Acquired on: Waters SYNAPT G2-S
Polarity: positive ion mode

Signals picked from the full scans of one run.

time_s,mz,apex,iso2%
23,394.3280,1.5e3,-
23,962.4131,1.5e3,-
23,451.1714,1.4e3,-
23,117.1025,1.4e3,-
23,317.2431,1.4e3,-
23,818.3557,1.4e3,-
23,107.0857,1.4e3,-
23,322.1804,1.4e3,-
23,241.0675,1.4e3,-
23,324.2425,1.3e3,-
23,133.1006,1.3e3,-
23,432.2790,1.3e3,-
23,435.1971,1.3e3,-
23,564.3561,1.3e3,-
23,91.0543,1.3e3,-
23,90.9768,1.3e3,-
23,312.1474,1.2e3,-
23,173.1074,1.2e3,-
23,100.9571,1.2e3,-
23,460.1917,1.2e3,-
23,164.1275,1.2e3,-
23,804.4892,1.1e3,-
23,159.1167,1.1e3,-
23,89.0600,1.1e3,-
23,484.3757,1.1e3,-
23,521.3298,1.1e3,-
23,212.2002,1.1e3,-
23,145.1012,1.1e3,-
23,459.2373,1.0e3,-
23,527.4004,9.8e2,-
23,335.1255,9.6e2,-
23,262.1776,9.3e2,-
23,276.1951,9.1e2,-
23,476.1669,9.0e2,-
23,579.4241,8.6e2,-
23,272.2583,8.4e2,-
23,283.2621,8.2e2,-
24,338.3411,1.9e5,-
24,453.1660,2.5e4,13
24,269.0989,2.2e4,6
24,341.3042,2.1e4,-
24,437.1922,1.8e4,10
24,321.3145,1.7e4,-
24,313.2727,1.2e4,-
24,188.6478,6.1e3,-
24,303.3040,5.8e3,-
24,261.1303,5.3e3,-
24,284.2943,5.3e3,-
24,271.2624,4.6e3,-
24,97.9688,4.5e3,-
24,305.1563,3.8e3,-
24,173.1322,3.3e3,-
24,489.2080,3.3e3,-
24,319.2988,3.2e3,-
24,240.2319,3.1e3,-
24,245.0780,3.0e3,-
24,380.2234,2.9e3,-
24,339.1972,2.7e3,-
24,256.2630,2.4e3,-
24,282.2783,2.4e3,-
24,331.1808,2.4e3,-
24,268.2628,2.2e3,-
24,181.1583,1.8e3,-
24,351.2026,1.8e3,-
24,350.3042,1.8e3,-
24,349.1833,1.7e3,-
24,254.2471,1.7e3,-
24,226.2163,1.6e3,-
24,135.1171,1.5e3,-
24,368.3153,1.5e3,-
24,121.1013,1.4e3,-
24,395.3649,1.4e3,-
24,381.2256,1.3e3,-
24,408.3059,1.3e3,-
24,283.0782,1.3e3,-
24,118.0654,1.3e3,-
24,503.3062,1.3e3,-
24,104.0706,1.2e3,-
24,124.9650,1.2e3,-
24,196.0018,1.1e3,-
24,93.0699,1.1e3,-
24,236.1623,1.1e3,-
24,184.1696,1.1e3,-
24,135.0800,1.1e3,-
24,97.1014,1.0e3,-
24,200.2003,1.0e3,-
24,335.1667,9.6e2,-
24,522.5960,9.5e2,-
24,111.1170,8.6e2,-
24,117.0700,8.0e2,-
24,427.3047,8.0e2,-
24,203.1068,7.9e2,-
24,230.2474,7.7e2,-
25,663.4517,2.9e4,13
25,607.3888,6.0e3,14
25,299.2938,6.0e3,-
25,397.3814,3.7e3,-
25,366.3722,2.5e3,-
25,369.3500,2.1e3,-
25,551.3267,2.1e3,-
